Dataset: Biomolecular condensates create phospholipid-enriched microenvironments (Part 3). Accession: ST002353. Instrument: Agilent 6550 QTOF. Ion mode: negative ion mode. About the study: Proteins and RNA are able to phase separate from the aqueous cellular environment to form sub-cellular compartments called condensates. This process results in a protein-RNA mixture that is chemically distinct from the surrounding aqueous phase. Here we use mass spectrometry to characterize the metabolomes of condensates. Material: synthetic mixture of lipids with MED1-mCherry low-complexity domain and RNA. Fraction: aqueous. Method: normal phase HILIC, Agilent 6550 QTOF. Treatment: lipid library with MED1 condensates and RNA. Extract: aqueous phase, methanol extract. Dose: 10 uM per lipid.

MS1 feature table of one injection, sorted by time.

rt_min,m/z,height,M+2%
0.16,1026.935,2.7e3,-
0.24,824.980,2.6e3,-
0.29,228.940,3.4e3,-
0.36,1094.929,3.0e3,-
0.41,1021.957,3.2e3,-
0.41,1024.979,2.9e3,-
0.44,1265.978,2.9e3,-
0.49,994.936,3.0e3,-
0.61,334.024,4.0e4,-
0.61,356.007,4.0e4,-
0.61,223.134,3.9e4,-
0.61,405.023,3.8e4,-
0.61,126.905,3.6e4,-
0.61,99.009,3.6e4,-
0.61,163.001,3.5e4,-
0.61,641.087,3.5e4,-
0.61,372.033,3.2e4,-
0.61,100.934,3.1e4,-
0.62,431.086,3.6e4,-
0.62,220.989,3.2e4,-
0.64,171.139,3.1e4,-
0.64,142.996,2.8e4,-
0.64,135.971,2.8e4,-
0.66,373.016,3.7e4,-
0.66,100.004,3.3e4,-
0.67,192.991,3.2e4,-
0.67,154.948,3.2e4,-
0.67,39.004,3.1e4,-
0.67,143.108,3.1e4,-
0.69,157.123,3.5e4,-
0.69,277.180,3.2e4,-
0.69,272.064,3.1e4,-
0.69,244.989,2.7e4,-
0.71,226.995,2.8e4,-
0.72,352.216,3.3e4,-
0.74,215.067,4.0e4,-
0.74,199.170,3.3e4,-
0.74,307.078,2.8e4,-
0.76,621.130,3.3e4,-
0.79,143.082,4.0e4,-
0.89,420.881,3.8e4,-
0.91,222.885,3.5e4,-
0.94,266.151,4.0e4,-
0.95,571.253,2.8e4,-
0.97,381.233,3.0e4,-
0.99,353.212,3.8e4,-
1.02,412.967,3.2e4,-
1.04,421.941,4.0e4,-
1.04,512.960,3.0e4,-
1.05,268.984,3.7e4,-
1.05,362.971,2.9e4,-
1.07,609.328,3.1e4,-
1.14,323.168,3.2e4,-
1.14,216.968,3.2e4,-
1.17,410.161,3.5e4,-
1.17,659.340,2.4e4,-
1.17,645.319,2.0e4,-
1.17,982.993,1.9e4,-
1.17,152.987,1.9e4,-
1.19,375.975,3.9e4,-
1.19,396.146,3.4e4,-
1.19,282.040,3.2e4,-
1.19,162.914,2.6e4,-
1.19,146.986,2.3e4,-
1.20,298.034,2.5e4,-
1.20,294.984,1.6e4,-
1.22,194.990,3.5e4,-
1.22,183.033,3.1e4,-
1.22,130.993,3.1e4,-
1.22,197.049,2.7e4,-
1.22,340.045,2.5e4,-
1.22,226.993,2.4e4,-
1.22,303.200,2.1e4,-
1.22,276.995,2.1e4,-
1.22,213.042,2.0e4,-
1.22,244.989,1.9e4,-
1.22,211.027,1.8e4,-
1.22,326.992,1.8e4,-
1.22,341.006,1.7e4,-
1.22,294.182,1.5e4,-
1.22,409.000,1.3e4,-
1.22,235.953,1.2e4,-
1.22,239.057,1.2e4,-
1.24,218.986,3.9e4,-
1.24,174.005,3.9e4,-
1.24,155.071,3.7e4,-
1.24,653.298,3.4e4,-
1.24,140.986,3.4e4,-
1.24,461.108,3.3e4,-
1.24,226.979,3.2e4,-
1.24,321.210,3.2e4,-
1.24,199.061,2.9e4,-
1.24,490.988,2.9e4,-
1.24,342.003,2.7e4,-
1.24,315.137,2.5e4,-
1.24,199.026,2.3e4,-
1.24,206.012,2.2e4,-
1.24,373.013,1.8e4,-
1.24,447.092,1.8e4,-
1.24,192.992,1.7e4,-
